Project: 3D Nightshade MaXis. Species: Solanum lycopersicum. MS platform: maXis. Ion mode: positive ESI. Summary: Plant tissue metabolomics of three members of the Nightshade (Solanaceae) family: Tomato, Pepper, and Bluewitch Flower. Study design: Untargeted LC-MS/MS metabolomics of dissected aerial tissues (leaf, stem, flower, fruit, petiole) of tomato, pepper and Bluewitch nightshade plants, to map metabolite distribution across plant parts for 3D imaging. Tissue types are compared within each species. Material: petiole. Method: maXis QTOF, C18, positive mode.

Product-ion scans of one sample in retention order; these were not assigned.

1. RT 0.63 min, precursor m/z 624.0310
{"peaks": [[289.941, 1], [331.951, 3], [351.957, 1], [393.969, 4], [413.974, 2], [415.970, 3], [455.986, 3], [475.990, 3], [477.989, 5], [540.005, 14], [541.005, 1], [558.015, 5], [622.028, 100], [624.032, 2]]}

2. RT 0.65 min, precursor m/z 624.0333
{"peaks": [[331.951, 2], [351.955, 2], [393.969, 3], [413.977, 2], [415.968, 2], [455.985, 2], [457.977, 1], [475.994, 3], [477.990, 5], [540.005, 12], [541.005, 2], [558.016, 5], [622.028, 100], [624.031, 2]]}

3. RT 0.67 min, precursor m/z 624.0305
{"peaks": [[289.942, 2], [331.951, 2], [351.957, 1], [393.968, 3], [413.975, 3], [415.972, 3], [455.986, 3], [475.993, 3], [477.986, 9], [540.004, 15], [541.006, 3], [558.014, 5], [622.028, 100], [624.030, 2]]}

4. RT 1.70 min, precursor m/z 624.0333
{"peaks": [[289.944, 1], [331.951, 3], [393.967, 4], [413.974, 3], [415.971, 3], [455.985, 3], [475.991, 5], [477.988, 6], [478.985, 1], [540.004, 15], [541.010, 2], [558.014, 6], [622.029, 100], [624.032, 3]]}

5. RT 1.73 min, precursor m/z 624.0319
{"peaks": [[289.943, 1], [331.952, 1], [351.956, 2], [393.967, 3], [413.975, 2], [415.969, 2], [455.984, 4], [475.992, 2], [477.987, 5], [540.004, 12], [541.006, 1], [558.014, 4], [622.029, 100], [624.034, 2]]}

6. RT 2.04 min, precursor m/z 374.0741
{"peaks": [[117.033, 6], [135.044, 14], [145.027, 12], [147.044, 5], [163.037, 100], [164.040, 13], [179.028, 7], [197.041, 11], [215.050, 13], [331.075, 8]]}

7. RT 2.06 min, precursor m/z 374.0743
{"peaks": [[135.042, 15], [145.027, 12], [146.030, 6], [163.037, 100], [164.042, 5], [176.987, 4], [185.015, 5], [213.004, 8], [215.049, 17], [218.993, 12], [237.003, 9], [249.026, 4], [255.019, 4], [359.071, 16]]}

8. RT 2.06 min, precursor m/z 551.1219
{"peaks": [[135.042, 6], [145.028, 7], [163.037, 100], [164.041, 14], [207.137, 12], [213.004, 6], [231.013, 6], [273.031, 5], [387.062, 6], [393.045, 10], [397.077, 7], [411.059, 20], [429.067, 10], [430.071, 7]]}

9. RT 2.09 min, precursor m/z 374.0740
{"peaks": [[117.031, 6], [124.990, 5], [135.042, 13], [145.026, 23], [163.037, 100], [164.040, 16], [197.040, 5], [200.981, 7], [213.004, 7], [215.049, 13], [218.995, 5], [237.005, 7], [255.015, 5], [359.075, 5]]}

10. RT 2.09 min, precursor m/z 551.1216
{"peaks": [[145.027, 11], [149.092, 6], [163.037, 100], [164.039, 14], [207.135, 13], [213.002, 8], [255.014, 8], [369.047, 6], [374.074, 7], [375.036, 6], [393.046, 11], [411.060, 17], [412.059, 8], [429.066, 12]]}

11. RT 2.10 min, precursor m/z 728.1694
{"peaks": [[163.037, 41], [164.039, 5], [179.028, 2], [185.017, 2], [197.039, 2], [215.050, 6], [355.099, 3], [359.071, 4], [373.179, 3], [374.075, 3], [377.082, 100], [378.086, 12], [411.058, 3], [429.068, 2]]}

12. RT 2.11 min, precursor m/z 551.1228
{"peaks": [[123.081, 7], [135.040, 10], [145.028, 8], [163.037, 100], [164.040, 18], [207.135, 42], [225.142, 8], [237.002, 8], [305.034, 9], [377.082, 9], [393.047, 9], [405.073, 9], [411.055, 15], [429.070, 11]]}

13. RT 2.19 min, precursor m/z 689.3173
{"peaks": [[112.110, 5], [662.338, 5], [671.298, 9], [687.302, 8], [689.318, 100]]}

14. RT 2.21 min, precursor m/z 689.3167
{"peaks": [[303.136, 6], [409.180, 6], [618.246, 5], [633.316, 5], [661.321, 8], [671.308, 6], [689.318, 100]]}

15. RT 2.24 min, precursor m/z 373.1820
{"peaks": [[105.034, 6], [163.037, 21], [177.051, 9], [261.030, 6], [329.154, 16], [371.168, 9], [373.180, 100]]}

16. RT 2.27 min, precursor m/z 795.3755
{"peaks": [[185.033, 2], [203.049, 2], [247.057, 2], [331.096, 3], [373.177, 2], [409.106, 13], [409.182, 100], [410.112, 3], [410.185, 25], [411.189, 9], [412.192, 3], [633.138, 5], [634.147, 2]]}

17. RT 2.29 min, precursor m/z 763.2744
{"peaks": [[163.036, 11], [203.049, 4], [247.055, 5], [373.179, 8], [377.083, 14], [399.156, 6], [405.172, 5], [406.169, 6], [409.107, 29], [409.181, 100], [410.109, 7], [410.184, 35], [411.191, 11]]}

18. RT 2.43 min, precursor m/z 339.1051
{"peaks": [[119.047, 16], [147.042, 100], [148.045, 16], [177.049, 5]]}

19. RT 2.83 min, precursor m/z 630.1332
{"peaks": [[158.992, 15], [185.008, 18], [201.005, 20], [219.015, 21], [303.046, 94], [304.049, 23], [324.027, 31], [331.097, 100], [340.995, 18], [347.068, 19], [359.009, 21], [377.017, 27], [419.030, 16], [503.046, 17]]}

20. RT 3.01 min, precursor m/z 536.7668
{"peaks": [[112.073, 12], [161.130, 6], [163.059, 7], [255.208, 6], [414.338, 10], [457.205, 15], [457.706, 9], [458.211, 7], [527.761, 100], [528.263, 54], [528.765, 23], [529.265, 10], [534.750, 7], [536.766, 13]]}

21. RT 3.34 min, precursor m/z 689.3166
{"peaks": [[151.037, 5], [191.066, 6], [220.091, 11], [222.111, 7], [291.168, 6], [358.143, 6], [382.122, 5], [404.195, 5], [423.080, 6], [470.228, 8], [527.281, 7], [671.304, 10], [672.304, 8], [689.315, 100]]}

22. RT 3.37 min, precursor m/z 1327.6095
{"peaks": [[127.037, 9], [145.048, 11], [163.058, 21], [181.120, 7], [215.177, 10], [295.100, 8], [397.309, 11], [399.324, 9], [415.318, 100], [416.322, 31], [417.335, 36], [418.338, 8], [577.373, 9], [579.386, 13]]}

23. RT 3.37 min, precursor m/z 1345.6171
{"peaks": [[127.110, 7], [145.047, 10], [163.058, 13], [259.076, 7], [273.220, 11], [295.101, 12], [325.104, 5], [401.338, 16], [413.306, 9], [415.318, 100], [416.322, 32], [417.332, 12], [577.372, 14], [578.374, 6]]}

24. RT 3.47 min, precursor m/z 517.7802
{"peaks": [[97.027, 4], [115.038, 5], [127.038, 7], [133.048, 4], [145.048, 16], [161.131, 3], [163.058, 12], [241.069, 2], [255.209, 9], [273.219, 4], [295.101, 4], [416.353, 100], [417.355, 24], [418.357, 4]]}

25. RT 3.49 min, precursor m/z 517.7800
{"peaks": [[97.028, 4], [115.038, 6], [127.038, 6], [133.048, 4], [145.048, 16], [161.131, 3], [163.059, 12], [255.209, 9], [273.219, 4], [295.101, 3], [416.352, 100], [417.354, 22], [418.357, 4], [435.272, 2]]}

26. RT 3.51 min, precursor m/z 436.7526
{"peaks": [[97.027, 3], [115.038, 3], [127.038, 3], [145.048, 7], [161.131, 4], [163.058, 5], [255.209, 7], [256.212, 1], [273.219, 6], [398.341, 4], [414.335, 3], [416.351, 100], [417.354, 30], [418.358, 5]]}

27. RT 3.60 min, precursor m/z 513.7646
{"peaks": [[97.028, 9], [127.039, 9], [145.048, 10], [161.129, 9], [163.058, 7], [255.210, 10], [273.222, 5], [414.334, 7], [416.350, 44], [417.352, 5], [442.198, 9], [442.698, 8], [505.265, 6], [513.764, 100]]}

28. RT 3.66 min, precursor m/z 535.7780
{"peaks": [[115.035, 4], [127.037, 4], [163.055, 5], [375.213, 4], [416.348, 6], [417.353, 4], [430.365, 4], [457.204, 5], [457.706, 5], [526.774, 12], [527.276, 9], [534.261, 6], [535.776, 100]]}

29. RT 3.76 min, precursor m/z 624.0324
{"peaks": [[289.939, 2], [331.952, 3], [351.959, 2], [393.967, 4], [413.974, 3], [415.972, 2], [455.986, 2], [475.992, 4], [477.986, 7], [540.004, 14], [541.005, 2], [558.014, 4], [622.028, 100], [624.029, 3]]}

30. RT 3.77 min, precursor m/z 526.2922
{"peaks": [[145.047, 30], [161.129, 52], [163.058, 34], [255.210, 31], [259.204, 31], [275.196, 34], [276.200, 28], [416.347, 100], [432.344, 37], [457.204, 79], [457.703, 39], [519.763, 50], [520.260, 33], [520.771, 28]]}
